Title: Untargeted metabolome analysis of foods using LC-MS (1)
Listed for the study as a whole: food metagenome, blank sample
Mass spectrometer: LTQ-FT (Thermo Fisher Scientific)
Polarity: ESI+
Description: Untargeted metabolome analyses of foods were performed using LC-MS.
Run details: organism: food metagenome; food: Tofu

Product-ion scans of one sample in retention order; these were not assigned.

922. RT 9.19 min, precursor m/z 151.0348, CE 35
(109.8499,100) (127.8843,10) (130.3278,10) (139.2831,4)

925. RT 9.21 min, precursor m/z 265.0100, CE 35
(223.8492,100) (241.7993,15)

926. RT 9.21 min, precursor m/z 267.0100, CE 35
(225.8587,100) (243.8057,16)

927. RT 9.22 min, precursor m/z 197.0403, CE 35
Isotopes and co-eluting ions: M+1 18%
(88.9803,6) (139.0016,6) (153.9922,20) (155.0565,6) (168.9743,6) (173.8774,10) (175.0280,19) (176.1198,100) (179.1522,5) (187.8736,15) (197.0423,5)

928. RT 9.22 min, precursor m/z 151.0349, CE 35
(109.8375,100) (127.8692,10) (130.3918,6)

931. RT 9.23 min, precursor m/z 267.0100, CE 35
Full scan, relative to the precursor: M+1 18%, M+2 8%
(225.8479,100) (243.8969,12)

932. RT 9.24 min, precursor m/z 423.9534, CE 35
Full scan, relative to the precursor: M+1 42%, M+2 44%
(383.0003,100) (400.2525,12) (400.9070,7)

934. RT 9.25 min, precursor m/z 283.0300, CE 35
(242.0310,100) (259.8011,18)

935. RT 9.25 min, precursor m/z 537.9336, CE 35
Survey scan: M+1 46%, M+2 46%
(221.1320,15) (383.7834,22) (411.0489,23) (465.0650,38) (467.0466,18) (490.2443,31) (492.0989,100) (492.8981,53) (496.7415,24) (509.2198,18) (509.8406,17)

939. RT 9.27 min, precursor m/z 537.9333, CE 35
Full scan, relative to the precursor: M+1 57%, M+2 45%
(326.9496,7) (424.2365,7) (425.2615,13) (490.9381,8) (492.0556,100) (493.0394,18) (496.8391,25) (497.5429,4) (502.6689,8) (508.8694,17) (509.8322,13) (511.0793,6) (519.8144,21) (520.9158,4) (521.8156,14) (526.4171,4)

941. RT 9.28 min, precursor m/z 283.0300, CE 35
(242.0212,100) (259.7855,23)

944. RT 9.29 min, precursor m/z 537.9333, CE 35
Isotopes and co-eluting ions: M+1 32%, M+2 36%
(423.1071,13) (424.8591,6) (441.4435,7) (450.8992,4) (463.2933,7) (464.7119,4) (476.8370,5) (491.0278,13) (491.9656,100) (493.0166,14) (496.8016,38) (509.0684,31) (509.9962,64) (511.2214,6) (516.7194,12) (519.7910,16) (523.7358,10)

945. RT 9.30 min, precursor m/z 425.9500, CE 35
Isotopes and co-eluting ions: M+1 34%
(384.3694,9) (385.0120,100)

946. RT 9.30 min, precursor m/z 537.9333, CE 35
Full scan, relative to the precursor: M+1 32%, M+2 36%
(299.3304,8) (425.0914,6) (426.1243,4) (427.1093,12) (466.0510,5) (481.0631,5) (493.5225,31) (494.1702,100) (495.0662,7) (498.7072,16) (508.7952,12) (510.6205,5) (511.8573,33) (517.1336,5) (521.2643,4) (523.2270,11)

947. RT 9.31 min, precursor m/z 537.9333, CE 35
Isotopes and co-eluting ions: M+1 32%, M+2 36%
(425.0492,14) (492.9417,100) (494.1592,5) (497.7582,9) (500.3690,4) (510.1935,13) (510.9968,33) (520.7646,7) (523.8461,7)

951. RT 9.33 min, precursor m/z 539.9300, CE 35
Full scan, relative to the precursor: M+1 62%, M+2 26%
(425.2249,10) (426.3469,13) (493.2017,16) (494.0723,100) (495.0159,5) (498.9432,27) (507.7812,5) (510.1615,9) (512.0235,33)

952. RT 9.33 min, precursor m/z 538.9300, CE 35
(425.0162,20) (492.0099,7) (492.9839,100) (494.0156,10) (510.2132,8) (510.9976,39) (511.8516,6)

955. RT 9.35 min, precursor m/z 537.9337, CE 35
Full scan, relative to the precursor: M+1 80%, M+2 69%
(425.0750,15) (492.9877,100) (494.2174,6) (497.5435,17) (498.2262,5) (510.9918,26) (511.8776,6)

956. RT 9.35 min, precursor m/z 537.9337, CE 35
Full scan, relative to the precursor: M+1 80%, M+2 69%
(395.4071,5) (425.0610,6) (426.0275,5) (427.0718,5) (469.1530,4) (482.9991,8) (491.5065,6) (494.0352,100) (495.0165,10) (498.9722,19) (512.0485,19) (519.0989,5) (524.9716,8) (526.0440,7)

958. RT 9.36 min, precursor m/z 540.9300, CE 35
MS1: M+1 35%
(427.0936,32) (443.4290,5) (446.0399,6) (494.1599,16) (495.0593,100) (495.9029,10) (499.7345,9) (512.9564,25) (520.5947,4)

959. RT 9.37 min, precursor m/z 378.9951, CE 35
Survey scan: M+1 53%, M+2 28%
(183.0320,8) (184.8958,12) (223.9298,20) (242.9958,7) (286.8427,7) (305.0015,100) (305.9713,30) (321.2703,5) (322.9859,40) (324.0358,13) (326.8001,5) (333.1011,33) (334.7638,31) (335.9392,16) (338.0601,24) (343.1198,9) (350.9997,4) (361.0577,100) (365.4005,4) (369.9070,48)

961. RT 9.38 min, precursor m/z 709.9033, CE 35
(501.4375,27) (579.1002,29) (596.9464,46) (597.9261,94) (612.0092,35) (656.0690,62) (657.3431,37) (665.6207,100) (681.6235,23) (684.1750,98) (687.6249,18) (692.1791,24) (702.0510,31)

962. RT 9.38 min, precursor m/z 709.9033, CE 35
(440.1983,6) (565.2432,9) (593.9256,8) (596.8218,11) (597.4565,16) (614.1044,8) (635.9694,8) (637.0267,12) (664.8535,100) (682.2029,52) (685.6777,5)

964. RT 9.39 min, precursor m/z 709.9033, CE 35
(331.0340,15) (385.7950,9) (441.5073,10) (521.1630,35) (530.0786,20) (566.8857,26) (583.1490,12) (598.8242,77) (607.0683,20) (611.2389,10) (641.9372,8) (649.3010,10) (662.3696,43) (665.7052,27) (666.9669,100) (683.1578,35) (683.9960,10) (689.8472,60) (704.0151,71)

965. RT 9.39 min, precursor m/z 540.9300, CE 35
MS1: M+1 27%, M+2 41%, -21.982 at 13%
(425.9339,11) (427.0111,27) (445.9966,5) (493.7502,13) (495.0164,100) (496.0233,10) (499.8807,33) (512.3836,8) (512.9875,25) (522.6349,11) (527.3924,7)

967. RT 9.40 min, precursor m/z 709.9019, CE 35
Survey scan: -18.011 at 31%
(247.3108,4) (559.4268,7) (565.0111,10) (595.9970,10) (597.0621,52) (607.1163,18) (611.0161,12) (617.2701,9) (639.7261,6) (648.9062,10) (664.2687,40) (665.1014,100) (666.7515,5) (680.6435,16) (682.5192,9) (687.7247,10) (692.1941,9)

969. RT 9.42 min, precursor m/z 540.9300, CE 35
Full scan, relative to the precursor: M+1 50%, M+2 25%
(425.4214,6) (426.7440,29) (494.0748,35) (494.9798,100) (495.8698,6) (500.0634,7) (512.0463,7) (512.9258,35)

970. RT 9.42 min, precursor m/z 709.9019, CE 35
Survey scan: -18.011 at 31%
(329.1221,9) (442.0856,9) (584.5770,5) (588.8173,16) (596.2707,27) (596.9425,26) (597.7772,34) (637.9946,30) (639.0743,39) (650.2396,20) (665.1969,8) (666.0765,100) (679.1686,14) (684.0507,17)

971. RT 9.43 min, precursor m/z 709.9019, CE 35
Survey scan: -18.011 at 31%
(443.9344,5) (505.9117,16) (595.4940,100) (596.2368,10) (597.0078,14) (604.7379,11) (605.8215,13) (615.7670,4) (618.1727,9) (636.0572,11) (637.0490,17) (658.6230,6) (662.7109,46) (663.6414,35) (664.2776,10) (674.9438,46) (680.0691,18) (681.8411,13) (688.7352,11) (691.9418,24) (700.8481,8)

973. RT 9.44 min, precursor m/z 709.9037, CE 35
(529.0276,7) (564.9602,4) (582.9714,8) (594.2638,9) (595.0143,19) (596.1473,8) (597.0062,89) (597.9786,13) (601.6790,11) (607.3864,9) (612.8930,8) (613.8138,6) (652.8264,14) (664.1323,36) (664.9634,100) (665.6234,11) (673.1169,11) (680.7203,11) (682.4587,47) (683.9814,7) (693.0783,10) (700.1434,8)
